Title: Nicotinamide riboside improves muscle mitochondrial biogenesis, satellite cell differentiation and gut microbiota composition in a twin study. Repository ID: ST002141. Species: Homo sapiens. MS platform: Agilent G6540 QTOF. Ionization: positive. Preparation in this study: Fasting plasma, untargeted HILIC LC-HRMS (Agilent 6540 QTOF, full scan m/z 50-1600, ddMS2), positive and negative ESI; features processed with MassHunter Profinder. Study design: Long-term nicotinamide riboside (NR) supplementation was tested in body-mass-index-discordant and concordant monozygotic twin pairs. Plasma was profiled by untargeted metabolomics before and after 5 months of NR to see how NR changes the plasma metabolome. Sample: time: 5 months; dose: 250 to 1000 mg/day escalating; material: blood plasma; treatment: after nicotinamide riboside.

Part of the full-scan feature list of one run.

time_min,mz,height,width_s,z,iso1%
3.59,978.120,4.3e2,10,-,-
3.59,616.447,4.0e2,10,-,-
3.59,542.425,3.9e2,6,-,-
3.60,470.578,1.1e3,10,-,-
3.60,195.149,9.9e2,7,-,-
3.60,346.132,6.3e2,9,-,-
3.60,520.336,5.1e2,9,-,-
3.60,385.350,4.6e2,5,-,-
3.60,299.138,4.3e2,9,-,-
3.60,694.372,4.1e2,15,-,-
3.60,422.346,4.0e2,5,-,-
3.60,171.150,4.0e2,10,-,-
3.60,453.344,3.9e2,14,-,-
3.60,524.369,3.8e2,15,-,-
3.61,439.382,1.5e3,35,-,-
3.61,364.142,6.1e2,6,-,-
3.61,542.513,5.4e2,11,-,-
3.61,692.376,5.3e2,7,-,-
3.61,454.604,5.0e2,7,-,-
3.61,798.782,4.4e2,12,-,-
3.61,601.473,4.3e2,6,-,-
3.61,800.773,4.3e2,8,-,-
3.61,131.163,4.3e2,9,-,-
3.61,688.523,4.0e2,11,-,-
3.62,540.446,1.5e3,52,-,-
3.62,226.159,1.5e3,18,-,-
3.62,282.277,7.0e2,10,-,-
3.62,766.307,6.3e2,7,-,-
3.62,396.646,6.1e2,15,-,-
3.62,557.446,5.3e2,15,-,-
3.62,262.163,5.1e2,9,-,-
3.62,81.987,4.6e2,27,-,-
3.62,358.093,4.5e2,13,-,-
3.62,346.071,4.4e2,9,-,-
3.62,815.712,4.3e2,15,-,-
3.62,222.113,4.3e2,6,-,-
3.62,273.738,3.8e2,5,-,-
3.62,497.341,3.8e2,14,-,-
3.63,320.716,1.1e3,17,-,-
3.63,246.784,8.9e2,21,-,-
3.63,466.584,6.5e2,12,-,-
3.63,288.230,6.4e2,6,-,-
3.63,796.785,5.5e2,7,-,-
3.63,435.324,3.7e2,7,-,-
3.64,468.581,7.9e2,12,-,-
3.64,158.154,6.4e2,23,-,-
3.64,350.114,5.9e2,9,-,-
3.64,520.341,5.8e2,7,-,-
3.64,199.130,5.7e2,9,-,-
3.64,428.382,5.6e2,17,-,-
3.64,199.063,5.5e2,6,-,-
3.64,316.321,5.3e2,9,-,-
3.64,168.123,3.9e2,7,-,-
3.65,600.468,1.2e3,38,-,-
3.65,243.134,6.0e2,16,-,-
3.65,203.065,5.5e2,3,-,-
3.65,59.060,5.5e2,10,-,-
3.65,195.185,4.7e2,9,-,-
3.65,229.199,3.9e2,12,-,-
3.65,283.176,3.9e2,3,-,-
3.65,422.342,3.7e2,6,-,-
3.66,196.023,1.2e3,9,-,-
3.66,584.473,1.2e3,35,1,40
3.66,227.174,1.2e3,14,-,-
3.66,205.125,6.0e2,14,-,-
3.66,237.233,5.8e2,5,-,-
3.66,821.706,5.3e2,10,-,-
3.66,391.344,5.1e2,4,-,-
3.66,208.170,4.7e2,12,-,-
3.66,542.517,4.5e2,4,-,-
3.66,251.154,4.4e2,8,-,-
3.66,211.143,4.2e2,8,-,-
3.68,122.081,8.7e2,16,-,-
3.68,378.325,7.4e2,20,-,-
3.68,363.310,7.0e2,25,-,-
3.68,157.134,6.5e2,10,-,-
3.68,114.091,5.1e2,11,-,-
3.68,422.349,4.4e2,15,-,-
3.68,446.132,3.9e2,9,-,-
3.69,375.099,8.1e2,14,-,-
3.69,381.341,7.7e2,23,-,-
3.69,142.095,5.7e2,13,-,-
3.69,402.099,5.6e2,10,-,-
3.69,305.046,5.6e2,9,-,-
3.69,285.299,5.2e2,7,-,-
3.69,103.050,5.0e2,7,-,-
3.69,304.062,4.6e2,9,-,-
3.70,614.483,1.4e3,57,-,-
3.70,322.714,7.8e2,9,-,-
3.70,794.787,5.6e2,12,-,-
3.70,172.851,5.4e2,13,-,-
3.70,282.146,4.8e2,10,-,-
3.70,275.043,4.0e2,7,-,-
3.71,131.118,1.3e3,7,-,-
3.71,224.131,4.0e2,9,-,-
3.71,309.298,3.9e2,4,-,-
3.71,498.403,3.8e2,6,-,-
3.72,497.425,7.2e2,40,-,-
3.72,322.287,6.3e2,15,-,-
3.72,139.049,5.4e2,8,-,-
